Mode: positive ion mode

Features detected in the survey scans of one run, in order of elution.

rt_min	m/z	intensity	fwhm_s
5.31	525.111	3.0e1	5
5.31	757.188	2.6e1	4
5.32	214.176	5.2e1	4
5.32	772.220	2.2e1	5
5.33	214.180	5.5e1	4
5.33	111.983	1.7e1	6
5.35	191.139	4.4e1	3
5.35	393.188	3.7e1	4
5.35	149.130	1.4e1	3
5.36	133.098	3.1e1	4
5.36	195.137	2.0e1	3
5.36	137.090	1.6e1	3
5.39	143.957	1.0e1	5
5.40	835.240	2.1e1	4
5.42	115.963	1.9e1	7
5.42	100.507	1.3e1	11
5.43	111.519	9.1e0	9
5.45	169.978	1.7e1	9
5.45	149.021	1.6e1	5
5.45	156.967	1.4e1	6
5.45	117.951	8.9e0	4
5.45	186.956	3.9e1	3
5.45	100.503	1.2e1	9
5.46	720.232	2.2e1	3
5.47	659.190	6.5e1	4
5.48	719.198	4.5e1	4
5.48	141.956	3.8e1	16
5.48	142.964	1.0e1	5
5.50	111.981	1.9e1	8
5.51	112.956	1.8e1	3
5.51	655.172	1.6e1	5
5.52	117.939	1.1e1	4
5.53	169.974	1.5e1	3
5.53	963.270	1.4e1	3
5.54	671.175	2.4e1	3
5.54	156.967	1.5e1	4
5.55	110.013	1.7e1	7
5.56	112.013	2.5e1	14
5.56	182.970	1.5e1	5
5.56	145.928	1.5e1	4
5.60	114.967	1.9e1	8
5.62	112.951	1.4e1	4
5.63	157.998	1.4e1	7
5.64	112.016	2.1e1	7
5.64	100.506	1.7e1	13
5.64	721.219	1.2e1	5
5.64	111.516	1.0e1	6
5.65	720.206	2.9e1	4
5.66	110.017	1.9e1	18
5.66	743.203	9.1e0	4
5.67	149.949	1.1e1	6
5.69	567.157	4.1e1	5
5.70	171.989	1.6e1	5
5.70	145.920	1.1e1	7
5.71	742.178	1.9e1	3
5.72	493.132	2.7e1	7
5.72	158.003	1.5e1	6
5.72	671.174	1.0e1	3
5.72	580.138	1.0e1	3
5.74	111.981	2.3e1	4
5.75	139.984	1.3e1	5
5.75	112.513	9.1e0	4
5.78	186.954	4.3e1	7
5.79	114.969	1.2e1	7
5.79	433.245	9.1e0	3
5.80	579.124	4.9e1	3
5.80	112.953	1.6e1	4
5.80	271.187	1.3e1	3
5.80	182.965	1.3e1	7
5.81	111.017	5.1e1	36
5.83	186.951	4.9e1	6
5.83	111.982	2.0e1	4
5.86	141.961	4.2e1	5
5.86	143.966	9.1e0	6
5.87	100.008	1.1e1	4
5.89	149.947	9.9e0	5
5.90	186.957	4.1e1	6
5.90	233.980	2.8e1	4
5.90	171.151	1.3e1	4
5.90	114.969	1.0e1	3
5.91	237.953	4.5e1	4
5.91	145.929	2.0e1	7
5.91	157.996	1.7e1	5
5.91	130.003	1.1e1	7
5.93	1480.797	1.2e1	4
5.94	111.518	1.0e1	5
5.96	159.962	1.4e1	7
5.96	745.167	1.0e1	5
5.98	303.884	1.0e1	4
6.05	128.950	6.5e1	51
6.05	130.966	6.3e1	7
6.05	112.014	3.3e1	18
6.05	700.192	2.2e1	4
6.05	114.971	1.4e1	6
6.05	699.175	5.7e1	5
6.05	775.190	1.8e1	2
6.06	110.015	1.8e1	9
6.06	100.507	1.3e1	4
6.07	145.937	1.5e1	5
6.09	527.142	9.1e0	6
